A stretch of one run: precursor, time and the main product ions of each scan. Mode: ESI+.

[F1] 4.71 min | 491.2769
102.0678 29
124.0818 13
131.0620 11
133.0866 100
137.0635 10
139.0517 14
144.0771 32
145.0179 10
146.0949 10
152.0601 21
155.0999 12
166.0885 19
174.0713 23
177.1128 54
178.1165 12
188.1020 21
189.0452 9
196.0854 13
221.1385 14
233.0702 12
240.1137 10
277.0954 10

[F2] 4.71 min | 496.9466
102.0683 30
124.0819 28
133.0871 100
134.0896 12
144.0778 49
146.0935 14
155.0989 18
166.0898 28
168.1077 11
174.0739 18
177.1126 76
188.1026 14
189.0462 12
221.1383 27
233.0709 22
277.0956 15
305.1592 12
349.1806 12
375.2002 11
393.2086 12
437.2324 20
481.2613 23

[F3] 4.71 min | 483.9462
102.0677 21
124.0806 27
133.0862 100
144.0760 37
145.0174 10
146.0949 10
166.0898 12
168.1028 10
177.1129 74
183.0771 9
188.1044 20
189.0421 12
199.0938 9
205.0930 9
221.1428 14
233.0698 11
349.1801 10
393.2087 23
437.2328 13
481.2639 10
481.9211 31
482.2578 33

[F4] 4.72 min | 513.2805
133.0870 15
139.0342 6
144.0769 13
166.0907 10
174.0740 4
177.1133 14
188.1031 6
189.0453 6
196.0864 4
210.1156 4
218.0991 6
221.1390 4
233.0713 10
277.0963 8
496.5973 4
496.9312 5
511.2750 59
511.6097 53
513.2809 100

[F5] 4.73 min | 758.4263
133.0873 4
134.0881 1
144.0777 6
166.0898 4
177.1130 4
188.1038 3
210.1160 2
221.1379 2
232.1302 1
391.1942 1
507.2800 1
551.3141 1
569.3126 1
613.3452 1
657.3629 1
745.4106 1
755.4193 3
755.9252 3
756.4223 2
756.9174 1
758.4276 100

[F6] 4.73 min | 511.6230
133.0872 100
144.0778 61
152.0607 20
166.0910 38
174.0734 31
177.1126 81
188.1031 28
189.0450 18
196.0862 27
218.0998 17
233.0695 31
251.0818 23
262.1248 19
277.0967 30
321.1248 16
496.6034 20

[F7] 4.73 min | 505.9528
102.0672 30
122.0626 10
124.0816 11
131.0609 16
133.0872 100
137.0634 14
144.0770 56
145.0191 12
146.0934 10
152.0601 28
166.0907 45
174.0736 20
177.1134 66
188.1035 21
196.0840 14
207.0534 9
221.1404 29
233.0708 14
265.1634 9
479.2378 10
481.2605 11

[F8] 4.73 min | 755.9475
102.0678 6
124.0843 6
133.0871 100
134.0905 10
144.0774 49
146.0932 6
155.0970 13
159.0997 7
166.0905 42
175.0961 11
177.1132 57
178.1145 6
188.1053 32
210.1165 12
221.1387 19
232.1295 18
254.1428 7
309.1905 7
523.2648 8
525.2904 7
613.3347 7
701.3926 7

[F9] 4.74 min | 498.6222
102.0683 44
124.0810 20
133.0873 100
134.0911 13
139.0330 11
144.0787 42
146.0955 37
161.0452 10
166.0893 27
177.1131 79
178.1169 11
188.1014 12
199.0966 10
221.1416 17
233.0715 10
375.1953 11
393.2110 16
437.2357 21
481.2593 15
482.2633 12
496.5978 37
496.9338 41

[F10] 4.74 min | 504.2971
102.0684 36
124.0819 17
131.0601 17
133.0873 100
134.0907 8
139.0332 6
139.0519 6
144.0766 29
146.0947 13
152.0584 9
155.0984 10
161.0464 5
166.0912 20
174.0745 11
175.0965 8
177.1134 56
178.1188 5
188.1029 7
196.0854 9
218.0980 5
221.1388 8
233.0683 5

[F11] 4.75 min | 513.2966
102.0686 32
124.0806 32
131.0708 11
133.0871 100
134.0900 9
144.0771 52
146.0945 22
166.0903 26
168.1069 14
177.1130 66
188.1014 12
189.0458 9
190.1190 8
210.1165 11
221.1391 14
305.1578 11
349.1817 20
393.2098 14
437.2345 20
481.2580 11
511.2730 41
511.6085 41

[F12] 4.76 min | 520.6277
102.0683 11
124.0823 12
131.0621 16
133.0873 100
137.0623 12
139.0517 10
144.0771 54
152.0604 25
166.0905 42
174.0729 20
177.1127 59
188.1037 11
196.0852 26
218.0976 13
221.1382 21
233.0709 14
262.1262 11
265.1642 13
331.1728 10
375.1981 11
393.2070 10
435.2183 10

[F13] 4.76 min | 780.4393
122.0619 1
133.0865 7
134.0936 1
144.0778 6
166.0900 5
177.1131 5
188.1040 3
210.1159 2
221.1406 2
232.1281 2
254.1407 1
298.1708 1
375.2004 1
481.2584 1
699.3720 1
701.3940 1
745.4234 1
769.4297 1
777.4309 3
777.9311 3
778.4380 2
780.4404 100

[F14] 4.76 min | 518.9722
102.0684 28
124.0820 18
131.0617 14
133.0870 100
134.0890 9
144.0768 45
146.0937 10
152.0609 11
155.0977 16
166.0897 30
174.0740 18
177.1127 71
188.1024 18
196.0862 14
210.1144 8
221.1398 17
232.1295 9
233.0691 10
375.1977 11
437.2327 8
481.2608 14

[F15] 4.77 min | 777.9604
113.0590 9
117.0933 10
122.0679 9
124.0803 12
131.0673 8
133.0875 100
144.0773 64
155.0998 25
166.0907 72
175.0970 13
177.1125 75
188.1039 31
199.1251 12
210.1146 18
221.1392 37
232.1324 10
254.1419 18
265.1652 13
309.1913 13
551.3099 8
613.3323 11
683.3713 9

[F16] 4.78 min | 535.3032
102.0689 16
124.0801 16
131.0618 11
133.0874 97
144.0775 86
152.0591 26
166.0908 70
174.0732 26
177.1127 100
188.1038 34
196.0851 28
210.1164 26
221.1393 33
233.0700 18
277.0965 16
419.2255 13
437.2302 15
481.2603 15
525.2864 13

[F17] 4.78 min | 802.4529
133.0868 9
144.0770 6
155.0997 1
165.0802 1
166.0896 7
175.0965 1
177.1138 5
177.1404 1
178.1185 2
179.1058 1
188.1047 3
210.1174 2
221.1376 2
232.1303 2
254.1431 1
283.1722 1
309.1949 1
789.4403 1
799.4453 3
799.9449 4
800.4476 2
802.4533 100

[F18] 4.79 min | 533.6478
102.0680 18
124.0821 16
131.0624 13
133.0872 100
134.0904 8
137.0629 8
144.0772 47
146.0936 11
152.0611 12
166.0900 42
174.0726 22
177.1135 75
178.1174 10
188.1039 22
196.0862 10
210.1143 13
221.1393 16
233.0711 9
393.2026 8
479.2470 9
481.2650 10
525.2878 8

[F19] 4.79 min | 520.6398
102.0679 55
124.0812 36
133.0868 100
134.0930 13
137.0624 8
139.0530 10
144.0775 34
146.0946 19
152.0626 16
155.1010 15
166.0905 21
174.0718 14
177.1133 59
188.1028 18
199.0961 7
218.1016 7
221.1401 17
232.1279 6
233.0703 10
240.1112 9
265.1609 7
463.2457 7

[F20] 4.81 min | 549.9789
102.0681 14
133.0874 93
134.0909 12
144.0772 77
146.0946 10
152.0604 17
166.0908 45
174.0733 18
177.1135 100
188.1037 27
196.0862 20
210.1160 20
221.1392 35
232.1302 11
233.0702 11
240.1129 10
277.0970 16
331.1710 10
391.1947 11

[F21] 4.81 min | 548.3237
102.0676 25
124.0820 14
133.0872 96
144.0775 88
146.0949 11
152.0593 22
166.0910 74
174.0721 24
177.1137 100
188.1028 36
196.0856 20
210.1161 19
221.1394 34
232.1285 12
233.0720 11
265.1660 12
277.1004 12
331.1749 11
375.1993 12
393.2100 11
479.2438 11
525.2840 13

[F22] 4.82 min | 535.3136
102.0680 26
111.0737 7
124.0812 22
131.0706 11
133.0868 100
134.0895 12
137.0628 6
139.0366 5
144.0786 33
146.0944 15
152.0580 7
155.0997 15
166.0909 20
174.0732 9
177.1137 48
188.1060 10
210.1124 7
221.1395 14
232.1308 7
240.1078 7
481.2455 7
525.2829 9

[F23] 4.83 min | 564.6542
102.0678 16
133.0870 98
144.0786 85
152.0602 17
166.0902 58
174.0735 18
175.0931 10
177.1126 100
188.1029 34
196.0870 20
210.1181 16
221.1391 26
232.1290 15
349.1782 10
375.1983 11
435.2167 9
437.2295 10
551.3041 9

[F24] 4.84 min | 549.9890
102.0683 38
124.0820 25
131.0671 5
133.0867 100
134.0899 8
139.0356 6
144.0780 35
145.0191 5
146.0946 14
152.0612 7
155.0996 14
166.0896 17
174.0722 9
175.0978 7
177.1136 55
178.1174 6
188.1048 10
196.0863 8
199.0956 7
221.1402 16
243.1208 7
481.2611 7

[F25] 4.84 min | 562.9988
102.0691 24
124.0819 17
133.0872 100
144.0782 57
146.0949 19
152.0599 12
155.0994 10
166.0904 36
174.0734 16
175.0955 10
177.1129 67
178.1148 9
188.1029 16
196.0856 8
210.1168 12
221.1385 20
233.0701 10
265.1653 7
277.0961 7
437.2365 9
507.2731 7
525.2833 8

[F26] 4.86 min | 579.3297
102.0695 14
124.0820 17
133.0874 98
144.0771 100
146.0921 13
152.0617 15
166.0909 59
174.0740 25
177.1132 75
178.1150 10
188.1033 45
196.0857 12
210.1167 20
221.1396 34
232.1302 10
233.0704 13
525.2826 10
569.3148 13

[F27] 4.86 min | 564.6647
102.0689 37
124.0810 31
131.0685 8
133.0878 100
134.0898 7
137.0642 7
144.0785 29
146.0928 17
152.0590 6
155.0991 18
166.0907 18
175.0969 9
177.1123 59
178.1153 10
188.1045 9
196.0855 7
199.0919 7
210.1164 9
221.1406 11
233.0694 7
331.1744 6

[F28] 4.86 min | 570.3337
102.0683 28
124.0810 26
133.0873 100
134.0923 9
144.0777 61
146.0951 24
155.0990 13
166.0907 27
168.1073 14
177.1133 63
188.1047 11
190.1193 8
210.1156 12
221.1390 25
254.1446 7
265.1630 9
287.1456 11
331.1700 9
393.2065 10
437.2355 14
481.2603 12
525.2880 11

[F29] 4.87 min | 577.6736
102.0680 33
124.0817 26
133.0868 100
134.0905 7
144.0779 59
146.0948 14
152.0608 13
155.1000 10
166.0909 38
174.0718 8
177.1136 78
188.1045 14
210.1163 9
221.1400 19
232.1320 7
277.0965 7
331.1721 6
375.1932 6
393.2041 7
437.2321 7
525.2888 7

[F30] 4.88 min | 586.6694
102.0687 33
124.0823 19
133.0870 100
144.0778 51
146.0940 23
155.1004 10
166.0907 36
177.1134 65
188.1033 20
210.1173 10
221.1398 21
232.1302 10
233.0696 10
349.1839 8
393.2077 14
437.2355 12
481.2613 13
569.3167 13
584.6521 52
584.9847 51

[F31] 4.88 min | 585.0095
102.0680 33
117.0913 9
124.0811 37
133.0871 100
134.0915 9
144.0779 76
146.0957 22
155.1003 12
166.0905 53
168.1078 15
175.0999 10
177.1128 75
178.1158 13
188.1042 23
210.1150 21
221.1404 21
233.0708 9
349.1847 9
393.2098 13
435.2195 9
437.2314 11
569.3149 9

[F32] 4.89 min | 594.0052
102.0682 32
124.0815 19
133.0873 100
134.0922 8
137.0639 9
144.0773 62
146.0967 12
147.0464 11
152.0600 9
155.0985 12
166.0904 46
168.1066 8
174.0724 8
177.1128 69
188.1036 29
196.0887 9
210.1158 18
221.1389 20
254.1456 9
277.0977 8
525.2928 8

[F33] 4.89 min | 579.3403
102.0684 51
124.0817 33
131.0659 8
133.0872 100
134.0908 11
144.0787 53
146.0950 24
152.0630 8
155.1012 20
166.0909 30
175.0911 8
177.1134 84
178.1159 10
188.1043 16
196.0869 8
199.1223 10
210.1161 13
221.1420 18
251.0807 11
435.2250 8
523.2668 8
526.2897 10

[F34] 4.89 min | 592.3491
89.0617 8
102.0678 33
124.0814 32
131.0662 8
133.0875 100
134.0925 11
144.0780 45
146.0941 18
152.0609 7
155.0999 16
166.0910 32
174.0743 9
177.1132 76
188.1045 28
196.0865 8
210.1149 13
221.1387 14
233.0690 12
479.2435 8
481.2624 8
569.3079 7
569.9760 7

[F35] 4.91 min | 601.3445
102.0686 23
124.0815 39
133.0874 100
144.0784 83
146.0934 28
155.1010 19
166.0901 54
175.0975 12
177.1130 93
188.1035 23
210.1140 21
221.1387 28
265.1656 14
287.1469 15
349.1823 12
393.2089 14
437.2376 14
481.2625 15
525.2876 17
569.3153 17
599.3262 67
599.6595 60

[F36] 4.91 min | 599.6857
102.0677 16
124.0814 28
133.0871 100
144.0773 53
146.0949 19
155.0990 11
166.0901 45
175.0965 10
177.1132 70
188.1048 23
210.1146 9
221.1401 23
265.1664 8
287.1479 9
437.2322 13
481.2610 10
525.2820 10
569.3188 11

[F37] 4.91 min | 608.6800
102.0682 25
124.0822 14
131.0607 11
133.0877 100
144.0780 70
146.0929 19
155.0997 15
166.0906 44
174.0747 11
177.1131 71
188.1041 18
210.1152 17
221.1388 34
232.1280 18
233.0709 8
243.1215 11
309.1879 9
331.1689 9
391.1916 8
437.2369 10
481.2661 10
525.2812 10

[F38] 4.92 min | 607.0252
102.0676 39
111.0720 7
124.0811 35
131.0658 7
133.0872 100
134.0887 9
144.0771 52
146.0957 21
155.0989 19
166.0912 38
168.1102 7
174.0737 9
177.1130 51
178.1172 8
188.1041 23
196.0854 8
210.1166 15
221.1381 19
232.1307 9
233.0692 6
284.1471 6
437.2356 8

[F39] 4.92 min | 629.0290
133.0865 100
144.0778 93
166.0912 59
177.1133 90
188.1040 47
210.1178 20
221.1394 32
232.1294 23
233.0687 18
254.1433 12
419.2242 15

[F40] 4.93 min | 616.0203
102.0686 14
124.0818 23
131.0680 8
133.0866 100
134.0905 10
144.0780 43
146.0935 24
155.0995 8
166.0898 31
177.1129 67
188.1038 23
196.0861 9
221.1389 13
232.1290 11
393.2097 8
437.2326 9
481.2610 8
507.2733 8
525.2875 10
613.3278 10
613.9995 39
614.3333 39

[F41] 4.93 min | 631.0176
102.0689 3
124.0821 3
133.0881 20
144.0775 15
146.0944 3
155.0998 3
166.0901 15
177.1142 16
188.1034 7
210.1183 8
221.1392 6
232.1279 5
233.0732 3
569.3094 3
614.3400 3
628.6776 14
629.0130 17
629.3475 9
631.0178 100

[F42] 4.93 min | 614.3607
102.0690 39
117.0907 9
124.0818 33
131.0695 10
133.0866 100
144.0774 70
146.0945 13
155.1001 15
159.1010 9
166.0911 69
177.1132 93
178.1199 10
188.1038 25
210.1146 17
221.1387 26
309.1899 10
393.2078 12
437.2345 16
438.2403 10
481.2622 12
567.3094 9
569.3106 10

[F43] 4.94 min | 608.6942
102.0692 34
117.0941 9
124.0805 26
131.0681 9
133.0868 100
134.0922 6
144.0779 22
146.0948 14
152.0613 7
155.1008 22
166.0908 28
168.1017 7
177.1125 61
188.1041 21
210.1150 7
221.1398 25
243.1196 6
265.1639 6
375.2100 6
393.1964 8
507.2810 8
525.2853 7

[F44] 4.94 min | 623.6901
102.0691 39
115.0755 8
117.0913 11
124.0813 29
131.0650 7
133.0868 100
137.0613 8
144.0772 45
146.0946 16
155.1001 19
166.0910 32
168.1082 7
175.0923 8
177.1135 70
178.1175 12
188.1043 18
210.1136 14
221.1372 16
232.1290 12
277.0950 13
569.3096 7
602.0014 6

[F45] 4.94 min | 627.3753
102.0677 24
113.0619 9
124.0818 19
133.0870 100
134.0909 15
144.0776 56
146.0946 14
155.0992 11
166.0908 37
177.1131 71
188.1032 28
196.0856 11
210.1174 19
221.1391 32
232.1302 8
243.1214 9
265.1637 8
331.1712 12
419.2219 9
481.2704 9
569.3124 9
613.3325 9

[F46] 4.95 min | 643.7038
102.0682 12
124.0818 17
131.0594 13
133.0865 100
144.0772 85
166.0907 91
177.1128 100
188.1043 38
210.1141 25
221.1385 24
232.1300 21
265.1651 18
276.1552 10
331.1721 11
393.2095 12
525.2875 11
569.3157 13

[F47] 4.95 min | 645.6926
102.0696 5
133.0874 20
134.0913 4
144.0773 20
146.0924 5
155.0997 4
166.0913 14
177.1130 21
188.1043 11
210.1171 6
221.1391 6
232.1290 6
254.1446 4
331.1720 4
569.3171 4
613.3425 5
643.3528 10
643.6858 17
644.0158 13
645.6917 100

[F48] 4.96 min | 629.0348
102.0678 40
124.0804 28
131.0666 15
133.0869 76
134.0912 13
139.0342 12
144.0773 100
146.0953 18
155.0975 12
166.0913 64
168.1051 12
177.1134 52
188.1039 41
210.1153 15
221.1391 37
232.1284 13
265.1669 21
463.2537 11
481.2536 14
525.2913 13
611.3215 12
613.3348 16

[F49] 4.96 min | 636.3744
102.0677 29
124.0804 33
133.0874 100
134.0894 9
144.0771 39
146.0933 10
155.0990 15
166.0916 35
168.1063 7
174.0738 10
177.1131 72
178.1169 13
188.1044 27
210.1144 9
221.1392 10
233.0709 7
240.1140 7
277.0964 10
284.1377 7
309.1899 7
435.2273 8
616.3564 8

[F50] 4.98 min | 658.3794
102.0678 11
124.0825 14
133.0872 100
144.0767 72
146.0952 15
155.0987 14
166.0902 36
177.1124 46
188.1037 39
189.0444 8
210.1149 24
221.1379 23
232.1299 10
265.1632 8
287.1440 9
393.2119 14
437.2373 12
463.2520 12
525.2822 10
613.3342 9
656.3356 11

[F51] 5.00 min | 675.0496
102.0692 8
111.0714 5
124.0794 11
133.0861 41
134.0914 5
144.0771 40
146.0931 10
155.0988 5
166.0902 19
177.1136 37
188.1032 18
199.1258 5
210.1148 5
221.1352 5
232.1290 7
254.1436 9
265.1620 7
331.1791 6
481.2588 7
673.0371 18
673.3747 11
675.0443 100

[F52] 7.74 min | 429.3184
308.2938 6
322.3076 11
323.3115 22
324.3135 6
429.3174 100

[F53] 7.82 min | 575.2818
455.3363 10
456.3376 6
575.2834 100

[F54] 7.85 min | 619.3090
499.3607 7
500.3670 3
619.3079 100

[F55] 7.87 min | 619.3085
142.9391 1
499.3591 6
500.3611 2
539.3503 2
619.3084 100

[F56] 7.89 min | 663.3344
543.3889 5
544.3901 2
561.3991 1
562.4065 1
563.4099 1
663.3344 100

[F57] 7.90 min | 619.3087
133.0877 1
239.0887 1
265.1037 2
499.3600 9
500.3625 3
501.3670 1
539.3560 3
617.2959 1
619.3083 100

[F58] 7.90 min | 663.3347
133.0863 1
371.1670 1
543.3857 5
544.3846 1
561.3890 1
562.3923 1
563.4063 1
583.3807 1
663.3345 100

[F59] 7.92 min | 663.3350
309.2753 1
543.3856 6
544.3824 1
561.3973 2
663.3356 100

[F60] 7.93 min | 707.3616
587.4202 3
605.4313 3
606.4282 2
607.4322 3
608.4283 2
707.3605 100

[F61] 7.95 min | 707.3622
587.4125 5
605.4178 2
606.4267 3
607.4315 2
707.3604 100

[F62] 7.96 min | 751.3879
632.4384 4
649.4498 6
651.4589 5
751.3875 100

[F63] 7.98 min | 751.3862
631.4362 6
650.4490 7
651.4472 4
751.3879 100

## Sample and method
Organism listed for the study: Homo sapiens
Acquired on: maXis
Run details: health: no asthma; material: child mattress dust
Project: Mattress Dust
Repository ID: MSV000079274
